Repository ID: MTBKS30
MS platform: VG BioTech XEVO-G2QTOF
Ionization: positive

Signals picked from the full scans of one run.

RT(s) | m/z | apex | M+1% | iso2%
236 | 492.159 | 4.3e2 | - | -
236 | 449.102 | 3.8e2 | - | -
236 | 466.105 | 5.9e2 | - | -
236 | 535.151 | 4.2e2 | - | -
236 | 1180.448 | 3.7e2 | - | -
236 | 627.174 | 4.9e2 | - | -
236 | 223.134 | 5.9e2 | 23 | -
236 | 511.191 | 4.7e2 | - | -
236 | 207.066 | 4.4e2 | - | -
236 | 768.326 | 4.5e2 | - | -
237 | 476.197 | 5.0e2 | - | -
237 | 571.214 | 1.0e3 | - | -
237 | 483.201 | 9.9e2 | - | -
237 | 578.316 | 4.7e2 | - | -
237 | 363.140 | 1.0e3 | - | -
237 | 511.198 | 4.7e2 | - | -
237 | 149.133 | 4.6e2 | - | -
237 | 534.277 | 4.2e2 | - | -
237 | 149.129 | 4.1e2 | - | -
237 | 534.261 | 8.2e2 | - | -
237 | 632.235 | 5.6e2 | - | -
237 | 484.203 | 4.0e2 | - | -
237 | 163.131 | 9.2e2 | 17 | -
237 | 192.141 | 9.2e2 | - | -
238 | 370.248 | 5.8e2 | - | -
238 | 227.165 | 5.5e2 | - | -
238 | 578.312 | 5.1e2 | - | -
238 | 648.234 | 4.4e2 | - | -
238 | 223.130 | 3.6e2 | - | -
238 | 511.189 | 3.7e2 | - | -
238 | 633.233 | 7.0e2 | - | -
238 | 649.206 | 5.8e2 | - | -
238 | 633.211 | 8.0e2 | - | -
238 | 303.052 | 7.5e2 | - | -
238 | 571.214 | 7.1e2 | - | -
238 | 370.241 | 3.8e2 | - | -
238 | 889.296 | 5.8e2 | - | -
238 | 919.250 | 3.6e2 | - | -
238 | 549.257 | 3.8e2 | - | -
238 | 181.120 | 3.8e2 | - | -
239 | 207.062 | 4.8e2 | - | -
239 | 650.240 | 4.4e2 | 60 | -
239 | 149.095 | 4.3e2 | - | -
239 | 389.223 | 4.0e2 | - | -
239 | 173.134 | 6.0e2 | - | -
239 | 650.208 | 5.2e2 | - | -
239 | 163.147 | 3.8e2 | - | -
239 | 611.175 | 4.1e2 | - | -
239 | 434.113 | 5.9e2 | - | -
239 | 582.149 | 4.6e2 | - | -
239 | 130.967 | 4.1e2 | - | -
239 | 634.205 | 4.0e2 | - | -
239 | 111.020 | 5.8e2 | - | -
239 | 651.225 | 5.6e2 | - | -
239 | 177.053 | 5.3e2 | - | -
240 | 506.203 | 4.4e2 | 42 | -
240 | 634.238 | 4.3e2 | - | -
240 | 571.202 | 3.9e2 | - | -
240 | 578.319 | 8.0e2 | - | -
240 | 182.081 | 8.7e2 | - | -
240 | 321.145 | 6.0e2 | - | -
240 | 147.116 | 4.5e2 | - | -
240 | 583.149 | 3.6e2 | - | -
240 | 586.168 | 4.1e2 | - | -
240 | 206.080 | 1.0e3 | - | -
240 | 633.232 | 6.2e2 | - | -
240 | 163.147 | 7.0e2 | - | -
240 | 207.065 | 7.1e2 | - | -
240 | 286.108 | 3.7e2 | 33 | -
241 | 627.180 | 5.0e2 | - | -
241 | 571.216 | 8.5e2 | - | -
241 | 192.148 | 6.1e2 | - | -
241 | 173.132 | 4.5e2 | - | -
241 | 225.148 | 8.4e2 | - | -
241 | 249.113 | 4.1e2 | - | -
241 | 163.038 | 8.3e2 | - | -
241 | 151.111 | 7.0e2 | - | -
241 | 435.126 | 6.0e2 | - | -
241 | 627.170 | 5.0e2 | - | -
241 | 633.211 | 6.4e2 | - | -
241 | 435.148 | 4.4e2 | - | -
241 | 284.126 | 8.0e2 | - | -
241 | 578.322 | 4.9e2 | - | -
242 | 369.119 | 5.9e2 | - | -
242 | 670.259 | 5.1e2 | - | -
242 | 446.180 | 4.3e2 | - | -
242 | 503.258 | 5.1e2 | - | -
242 | 369.107 | 3.9e2 | - | -
242 | 632.225 | 5.0e2 | - | -
242 | 224.164 | 4.5e2 | - | -
242 | 158.961 | 1.0e3 | - | -
242 | 303.047 | 8.9e2 | - | -
242 | 582.157 | 5.6e2 | 46 | -
242 | 596.171 | 5.8e2 | - | -
242 | 111.019 | 4.5e2 | - | -
242 | 221.155 | 5.4e2 | - | -
243 | 227.182 | 7.1e2 | - | -
243 | 110.019 | 5.1e2 | - | -
243 | 664.208 | 4.0e2 | - | -
243 | 503.250 | 9.8e2 | - | -
243 | 503.245 | 1.0e3 | - | -
243 | 686.251 | 3.9e2 | - | -
243 | 612.161 | 3.9e2 | - | -
243 | 221.151 | 3.8e2 | - | -
243 | 648.213 | 5.6e2 | 51 | -
243 | 516.182 | 4.7e2 | - | -
243 | 369.115 | 3.7e2 | - | -
243 | 499.189 | 3.6e2 | - | -
244 | 595.176 | 8.8e2 | - | -
244 | 175.147 | 8.0e2 | - | -
244 | 177.129 | 4.9e2 | - | -
244 | 491.168 | 4.5e2 | - | -
244 | 223.131 | 9.4e2 | - | -
244 | 130.966 | 3.7e2 | - | -
244 | 227.185 | 4.5e2 | - | -
244 | 133.097 | 3.7e2 | - | -
244 | 503.237 | 4.3e2 | - | -
244 | 503.056 | 6.0e2 | - | -
244 | 302.036 | 4.0e2 | - | -
245 | 177.126 | 5.0e2 | 18 | -
245 | 301.033 | 8.8e2 | - | -
245 | 503.256 | 5.6e2 | - | -
245 | 434.272 | 3.9e2 | - | -
245 | 289.074 | 8.3e2 | - | -
245 | 223.138 | 5.2e2 | - | -
245 | 177.130 | 4.4e2 | - | -
245 | 289.067 | 9.9e2 | - | -
245 | 225.150 | 5.1e2 | - | -
245 | 476.188 | 7.9e2 | 33 | -
245 | 467.121 | 5.9e2 | - | -
245 | 449.057 | 4.4e2 | - | -
245 | 534.255 | 4.3e2 | - | -
246 | 227.162 | 8.3e2 | - | -
246 | 467.097 | 6.9e2 | - | -
246 | 373.211 | 6.4e2 | - | -
246 | 135.116 | 6.6e2 | - | -
246 | 983.356 | 3.8e2 | - | -
246 | 447.098 | 3.6e2 | - | -
246 | 625.171 | 9.7e2 | - | -
246 | 899.195 | 4.9e2 | - | -
246 | 223.129 | 4.4e2 | - | -
246 | 476.197 | 5.3e2 | - | -
246 | 580.327 | 5.1e2 | - | -
246 | 149.131 | 4.6e2 | - | -
246 | 175.151 | 4.2e2 | - | -
246 | 578.302 | 6.6e2 | - | -
246 | 173.134 | 5.4e2 | - | -
246 | 434.277 | 4.8e2 | - | -
246 | 982.333 | 4.0e2 | - | -
246 | 110.020 | 5.2e2 | - | -
247 | 607.295 | 3.9e2 | - | -
247 | 227.172 | 3.7e2 | - | -
247 | 212.172 | 5.3e2 | - | -
247 | 607.273 | 5.3e2 | - | -
247 | 626.186 | 4.1e2 | - | -
247 | 607.284 | 3.9e2 | - | -
247 | 173.131 | 4.6e2 | - | -
247 | 982.353 | 7.9e2 | - | -
247 | 606.260 | 6.9e2 | - | -
247 | 135.115 | 5.0e2 | - | -
247 | 163.149 | 4.0e2 | - | -
247 | 372.210 | 8.0e2 | - | -
247 | 578.333 | 6.7e2 | 41 | -
247 | 983.385 | 4.8e2 | - | -
248 | 571.219 | 8.9e2 | - | -
248 | 625.193 | 4.4e2 | - | -
248 | 580.322 | 3.6e2 | - | -
248 | 285.042 | 4.9e2 | - | -
248 | 450.061 | 3.7e2 | - | -
248 | 225.149 | 4.9e2 | - | -
248 | 899.182 | 3.6e2 | - | -
248 | 285.038 | 5.7e2 | - | -
248 | 447.092 | 7.3e2 | - | -
248 | 666.227 | 6.6e2 | - | -
248 | 981.383 | 4.7e2 | - | -
248 | 448.102 | 5.9e2 | - | -
248 | 535.285 | 3.6e2 | - | -
248 | 899.211 | 5.6e2 | - | -
249 | 476.195 | 8.4e2 | - | -
249 | 314.140 | 7.8e2 | - | -
249 | 503.251 | 6.7e2 | - | -
249 | 158.960 | 6.7e2 | - | -
249 | 982.369 | 4.7e2 | - | -
249 | 898.226 | 9.7e2 | - | -
249 | 898.186 | 6.6e2 | - | -
249 | 476.187 | 8.8e2 | - | -
249 | 371.198 | 8.8e2 | - | -
249 | 448.095 | 7.3e2 | - | -
249 | 314.137 | 7.9e2 | - | -
249 | 452.107 | 5.8e2 | - | -
249 | 499.156 | 3.8e2 | - | -
249 | 625.182 | 4.9e2 | - | -
250 | 175.148 | 5.8e2 | - | -
250 | 449.047 | 5.0e2 | - | -
250 | 448.100 | 4.3e2 | - | -
250 | 207.067 | 4.1e2 | - | -
251 | 576.259 | 6.3e2 | - | -
251 | 648.207 | 4.4e2 | - | -
251 | 869.344 | 4.5e2 | 45 | -
252 | 595.170 | 6.9e2 | - | -
252 | 205.123 | 6.2e2 | - | -
252 | 693.244 | 4.1e2 | - | -
252 | 576.267 | 3.8e2 | - | -
252 | 666.228 | 5.9e2 | 68 | -
252 | 345.158 | 5.7e2 | - | -
252 | 163.038 | 5.7e2 | - | -
252 | 595.159 | 3.6e2 | - | -
253 | 666.237 | 5.6e2 | - | -
253 | 233.119 | 3.7e2 | - | -
253 | 648.207 | 4.4e2 | - | -
253 | 630.206 | 4.1e2 | - | -
253 | 473.196 | 5.2e2 | - | -
253 | 169.979 | 3.6e2 | - | -
253 | 581.198 | 5.0e2 | - | -
253 | 706.209 | 5.3e2 | - | -
253 | 630.198 | 4.5e2 | 43 | -
254 | 666.224 | 4.7e2 | - | -
254 | 706.243 | 4.1e2 | - | -
254 | 265.177 | 3.6e2 | - | -
254 | 636.251 | 6.1e2 | - | -
254 | 581.209 | 4.8e2 | - | -
254 | 666.202 | 3.8e2 | - | -
254 | 163.039 | 5.9e2 | - | -
254 | 648.218 | 3.7e2 | - | -
254 | 705.218 | 4.3e2 | - | -
254 | 506.215 | 4.5e2 | - | -
254 | 369.118 | 3.6e2 | - | -
254 | 301.034 | 7.6e2 | 30 | -
255 | 287.055 | 7.3e2 | - | -
255 | 553.112 | 7.0e2 | - | -
255 | 130.966 | 3.8e2 | - | -
255 | 652.253 | 3.8e2 | - | -
255 | 706.219 | 9.2e2 | - | -
255 | 705.230 | 6.8e2 | - | -
255 | 630.206 | 4.3e2 | - | -
255 | 636.239 | 3.7e2 | - | -
255 | 545.201 | 3.7e2 | - | -
255 | 207.137 | 1.1e3 | - | -
255 | 167.034 | 7.5e2 | - | -
255 | 303.087 | 4.9e2 | 20 | -
255 | 339.100 | 3.6e2 | - | -
256 | 339.115 | 4.8e2 | - | -
256 | 287.054 | 3.9e2 | - | -
256 | 225.149 | 8.3e2 | - | -
256 | 473.200 | 5.7e2 | - | -
256 | 123.080 | 3.7e2 | - | -
256 | 275.093 | 3.7e2 | - | -
256 | 661.299 | 3.6e2 | - | -
256 | 227.081 | 7.0e2 | - | -
256 | 321.093 | 6.8e2 | 31 | -
256 | 193.159 | 6.0e2 | - | -
256 | 339.112 | 5.0e2 | - | -
256 | 706.208 | 3.6e2 | - | -
256 | 455.188 | 5.7e2 | - | -
256 | 409.165 | 5.7e2 | - | -
256 | 109.101 | 4.5e2 | - | -
256 | 293.100 | 4.3e2 | - | -
256 | 295.092 | 6.7e2 | - | -
257 | 229.095 | 5.2e2 | - | -
257 | 329.054 | 9.5e2 | - | -
257 | 227.083 | 6.6e2 | - | -
257 | 225.151 | 5.2e2 | - | -
257 | 416.264 | 7.7e2 | - | -
257 | 255.159 | 4.5e2 | - | -
257 | 193.156 | 7.0e2 | - | -
257 | 339.107 | 3.6e2 | - | -
257 | 723.283 | 5.7e2 | - | -
257 | 193.161 | 5.6e2 | - | -
257 | 295.095 | 4.9e2 | - | -
257 | 465.187 | 4.5e2 | - | -
257 | 610.166 | 3.8e2 | - | -
257 | 741.405 | 9.0e2 | - | -
257 | 247.104 | 5.0e2 | - | -
257 | 465.196 | 4.7e2 | - | -
257 | 841.362 | 4.4e2 | - | -
258 | 742.398 | 4.2e2 | - | -
258 | 192.147 | 4.1e2 | - | -
258 | 627.189 | 5.9e2 | - | -
258 | 255.158 | 3.8e2 | - | -
258 | 650.242 | 1.0e3 | 46 | -
258 | 627.169 | 9.9e2 | - | -
258 | 609.167 | 9.0e2 | - | -
258 | 620.205 | 4.2e2 | - | -
258 | 321.099 | 3.6e2 | - | -
258 | 450.119 | 6.1e2 | - | -
258 | 211.159 | 5.1e2 | - | -
258 | 303.053 | 5.1e2 | - | -
258 | 373.210 | 4.3e2 | - | -
258 | 651.213 | 6.1e2 | - | -
258 | 401.153 | 4.1e2 | - | -
258 | 293.104 | 3.8e2 | - | -
258 | 450.104 | 5.1e2 | - | -
258 | 667.234 | 5.1e2 | - | -
259 | 666.218 | 1.1e3 | - | -
259 | 237.146 | 4.1e2 | - | -
259 | 416.259 | 4.9e2 | - | -
259 | 494.178 | 3.7e2 | - | -
259 | 637.161 | 1.0e3 | - | -
259 | 484.193 | 4.7e2 | - | -
259 | 841.346 | 4.9e2 | 72 | -
259 | 110.019 | 4.3e2 | - | -
259 | 667.223 | 8.3e2 | 42 | -
259 | 638.158 | 4.1e2 | - | -
260 | 295.090 | 4.6e2 | - | -
260 | 177.055 | 4.1e2 | - | -
260 | 637.168 | 1.1e3 | - | -
260 | 668.241 | 3.7e2 | - | -
260 | 265.107 | 8.2e2 | - | -
260 | 627.181 | 4.2e2 | - | -
260 | 667.247 | 4.6e2 | - | -
260 | 785.220 | 3.6e2 | - | -
260 | 485.199 | 4.8e2 | - | -
260 | 637.150 | 7.2e2 | - | -
260 | 416.264 | 5.0e2 | - | -
260 | 493.178 | 3.9e2 | - | -
261 | 565.157 | 8.0e2 | 23 | -
261 | 493.196 | 3.7e2 | 50 | -
261 | 512.215 | 8.6e2 | - | -
261 | 205.083 | 4.1e2 | - | -
261 | 817.220 | 5.2e2 | 49 | -
261 | 785.179 | 5.9e2 | 40 | -
261 | 667.250 | 3.6e2 | - | -
261 | 158.961 | 9.0e2 | - | -
261 | 135.080 | 4.7e2 | - | -
261 | 372.206 | 7.7e2 | - | -
261 | 513.205 | 3.6e2 | - | -
262 | 303.045 | 4.4e2 | - | -
262 | 173.132 | 9.7e2 | - | -
262 | 450.116 | 7.9e2 | - | -
262 | 551.117 | 3.8e2 | - | -
262 | 424.123 | 3.6e2 | - | -
262 | 134.104 | 1.0e3 | - | -
262 | 149.132 | 9.7e2 | - | -
262 | 288.070 | 3.7e2 | - | -
262 | 450.108 | 6.6e2 | - | -
262 | 551.107 | 5.0e2 | - | -
262 | 303.052 | 5.9e2 | - | -
262 | 666.213 | 4.5e2 | - | -
263 | 535.212 | 4.8e2 | - | -
263 | 225.152 | 4.3e2 | - | -
263 | 581.201 | 6.4e2 | - | -
263 | 288.062 | 3.9e2 | - | -
263 | 169.977 | 4.9e2 | - | -
264 | 158.960 | 7.5e2 | - | -
264 | 581.208 | 7.1e2 | - | -
264 | 207.066 | 8.3e2 | - | -
264 | 649.220 | 5.9e2 | - | -
264 | 514.277 | 4.2e2 | - | -
264 | 158.956 | 5.6e2 | - | -
264 | 483.213 | 5.8e2 | - | -
264 | 511.187 | 4.2e2 | - | -
264 | 788.206 | 7.7e2 | - | -
264 | 375.235 | 6.5e2 | - | -
264 | 163.038 | 4.6e2 | - | -
264 | 788.188 | 3.6e2 | - | -
264 | 706.224 | 3.9e2 | - | -
265 | 595.169 | 9.4e2 | - | -
265 | 723.289 | 4.5e2 | 43 | -
265 | 788.219 | 7.2e2 | - | -
265 | 410.161 | 5.8e2 | 40 | -
265 | 369.119 | 4.8e2 | - | -
265 | 318.064 | 4.2e2 | - | -
265 | 604.252 | 3.9e2 | - | -
265 | 500.191 | 4.4e2 | - | -
266 | 173.132 | 8.4e2 | - | -
266 | 149.130 | 6.3e2 | - | -
266 | 1018.387 | 6.3e2 | - | -
266 | 207.063 | 6.2e2 | - | -
266 | 213.184 | 3.7e2 | - | -
266 | 1018.406 | 1.1e3 | 60 | 24
266 | 158.961 | 1.0e3 | - | -
266 | 372.209 | 9.2e2 | - | -
266 | 147.115 | 5.9e2 | - | -
266 | 375.238 | 5.7e2 | - | -
266 | 393.191 | 4.2e2 | - | -
266 | 1018.423 | 8.4e2 | 42 | 31
266 | 153.091 | 3.7e2 | - | -
266 | 480.125 | 3.7e2 | - | -
266 | 500.198 | 6.3e2 | - | -
266 | 207.069 | 6.2e2 | - | -
266 | 121.101 | 5.1e2 | - | -
266 | 787.190 | 4.7e2 | - | -
266 | 109.101 | 5.6e2 | - | -
266 | 595.153 | 3.7e2 | - | -
267 | 417.273 | 4.6e2 | - | -
267 | 651.220 | 4.5e2 | - | -
267 | 410.165 | 8.4e2 | - | -
267 | 139.112 | 4.1e2 | - | -
267 | 265.176 | 6.5e2 | - | -
267 | 147.117 | 4.8e2 | - | -
267 | 265.180 | 8.2e2 | - | -
267 | 651.233 | 6.1e2 | - | -
267 | 787.208 | 5.2e2 | 55 | -
267 | 449.117 | 7.4e2 | - | -
267 | 110.019 | 4.0e2 | - | -
267 | 609.159 | 3.7e2 | - | -
267 | 689.245 | 5.5e2 | - | -
268 | 369.123 | 3.9e2 | - | -
268 | 834.271 | 4.0e2 | - | -
268 | 652.233 | 3.8e2 | - | -
